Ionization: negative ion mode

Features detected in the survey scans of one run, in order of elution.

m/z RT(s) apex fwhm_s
490.774 510 1.8e1 12
412.739 510 8.1e0 11
562.703 511 1.4e1 10
539.684 511 1.2e1 9
296.865 511 9.1e0 6
438.686 512 1.3e1 8
243.851 513 2.5e1 12
447.320 513 1.6e1 16
166.881 513 1.6e1 10
346.826 513 1.5e1 8
189.882 513 1.3e1 16
366.709 514 1.8e1 16
636.557 514 1.3e1 9
137.006 515 2.4e1 7
187.884 515 2.0e1 21
101.964 515 1.7e1 38
403.685 515 8.1e0 11
309.774 516 1.7e1 10
426.703 516 8.4e0 5
246.851 517 3.0e1 29
188.882 517 2.1e1 19
363.713 517 1.8e1 9
408.717 517 1.6e1 8
143.894 518 3.4e1 84
163.883 518 1.8e1 7
270.857 519 3.5e1 20
238.858 519 1.9e1 5
340.848 520 3.7e1 43
202.889 520 3.5e1 20
486.654 520 1.2e1 9
174.891 521 1.5e1 12
514.608 521 1.1e1 7
430.785 522 1.6e1 16
376.697 522 1.1e1 8
186.883 522 1.1e1 9
250.863 522 1.1e1 5
430.795 523 1.4e1 9
240.856 524 3.5e1 24
342.851 524 2.1e1 8
503.716 524 1.7e1 7
340.845 525 3.0e1 7
529.699 525 2.1e1 12
163.889 525 1.5e1 6
186.883 525 1.1e1 9
631.577 525 5.2e0 9
148.897 526 3.0e1 83
258.819 526 2.0e1 22
259.821 526 1.8e1 12
184.887 526 1.8e1 13
101.964 526 1.8e1 14
140.896 528 2.9e1 44
188.886 528 1.8e1 7
217.819 528 1.8e1 26
564.685 528 1.2e1 5
114.934 528 9.1e0 8
146.927 529 2.1e1 8
310.777 530 3.5e1 7
202.884 530 3.1e1 6
142.888 530 2.8e1 16
322.750 530 2.4e1 11
390.788 530 2.1e1 15
261.811 530 1.7e1 14
366.754 530 1.7e1 14
219.825 530 1.6e1 9
457.762 530 1.5e1 5
298.783 531 2.9e1 8
238.861 531 2.5e1 16
309.772 531 2.0e1 4
216.823 531 1.9e1 9
414.754 531 1.4e1 5
652.630 531 1.3e1 7
242.860 532 2.7e1 8
176.895 532 1.2e1 12
218.821 533 2.3e1 42
100.928 533 2.0e1 35
117.925 533 1.5e1 41
182.863 533 6.7e0 8
300.784 534 3.2e1 6
102.933 534 3.1e1 28
188.882 534 1.8e1 10
566.679 534 1.5e1 9
438.662 534 1.3e1 8
300.863 534 1.2e1 7
333.761 534 1.1e1 9
136.887 534 6.4e0 10
200.882 535 3.3e1 6
342.843 535 2.7e1 7
504.711 535 1.1e1 12
258.826 536 1.9e1 6
145.893 537 2.4e1 36
401.800 537 1.6e1 13
174.894 537 1.3e1 6
102.965 537 9.8e0 20
301.775 538 3.0e1 7
324.747 538 1.4e1 7
117.921 538 1.2e1 6
342.852 539 2.3e1 9
314.756 539 1.5e1 10
246.927 539 1.2e1 11
346.803 539 1.1e1 6
220.820 540 2.4e1 14
243.853 540 2.2e1 8
529.044 540 2.0e1 4
184.889 541 1.3e1 5
497.703 541 1.1e1 5
262.808 542 2.9e1 6
174.857 542 2.5e1 18
176.850 542 1.9e1 10
247.930 542 1.2e1 12
418.775 543 2.8e1 7
100.930 543 2.5e1 22
674.931 543 2.2e1 14
777.885 543 2.2e1 15
677.995 543 2.0e1 15
540.713 543 1.2e1 8
314.849 543 1.0e1 7
528.057 544 3.4e1 6
630.971 544 2.7e1 9
786.917 544 2.5e1 8
626.958 544 2.1e1 13
214.820 544 2.1e1 10
363.716 544 1.8e1 10
248.933 544 1.7e1 24
316.855 544 1.3e1 7
772.878 544 1.0e1 5
632.970 545 3.7e1 13
778.890 545 3.3e1 10
298.787 545 2.4e1 7
300.784 546 2.9e1 12
639.004 546 2.6e1 14
246.853 546 2.3e1 40
242.859 546 2.1e1 13
525.042 546 1.5e1 10
645.999 546 9.0e0 13
340.851 547 2.5e1 11
636.687 547 1.0e1 7
309.768 548 1.8e1 9
188.879 548 1.5e1 9
123.964 548 9.1e0 7
418.772 549 2.5e1 14
641.011 549 1.2e1 5
180.932 549 8.6e0 6
145.894 550 2.4e1 45
174.890 550 1.9e1 11
529.046 550 1.7e1 6
204.885 550 1.6e1 14
189.882 550 1.2e1 16
102.934 551 3.2e1 6
258.818 551 2.4e1 29
250.934 551 2.0e1 16
430.772 551 9.1e0 8
236.095 552 2.4e1 9
529.703 552 2.3e1 13
102.961 552 1.0e1 6
158.929 552 9.6e0 9
775.840 552 9.1e0 8
429.792 553 2.8e1 13
316.741 553 1.6e1 14
246.928 553 1.0e1 7
270.855 554 3.6e1 13
240.861 554 3.1e1 10
217.822 554 1.7e1 6
234.872 554 1.5e1 9
192.886 554 1.5e1 8
784.517 554 9.1e0 5
307.774 555 3.3e1 14
224.824 555 1.0e1 14
129.932 555 9.1e0 11
362.717 556 3.1e1 14
535.676 556 1.2e1 6
340.845 557 2.7e1 11
305.780 559 3.7e1 9
142.888 559 2.3e1 8
496.704 559 1.8e1 8
238.866 559 1.7e1 7
310.775 560 2.8e1 13
390.783 560 1.7e1 9
647.600 560 1.6e1 8
186.881 560 1.3e1 10
377.694 560 1.1e1 5
641.534 560 1.1e1 8
322.751 561 2.1e1 8
299.785 561 1.8e1 28
316.860 561 1.8e1 26
104.925 561 1.4e1 17
163.885 562 1.5e1 21
297.799 562 9.1e0 8
240.858 563 3.0e1 7
300.781 563 2.6e1 11
309.769 563 1.9e1 8
238.861 563 1.6e1 7
404.705 563 8.2e0 7
204.882 564 1.7e1 8
184.886 564 1.5e1 7
206.872 564 1.4e1 6
245.814 564 1.4e1 8
226.815 564 8.2e0 14
337.781 564 7.1e0 9
101.963 565 1.9e1 7
475.790 565 1.0e1 7
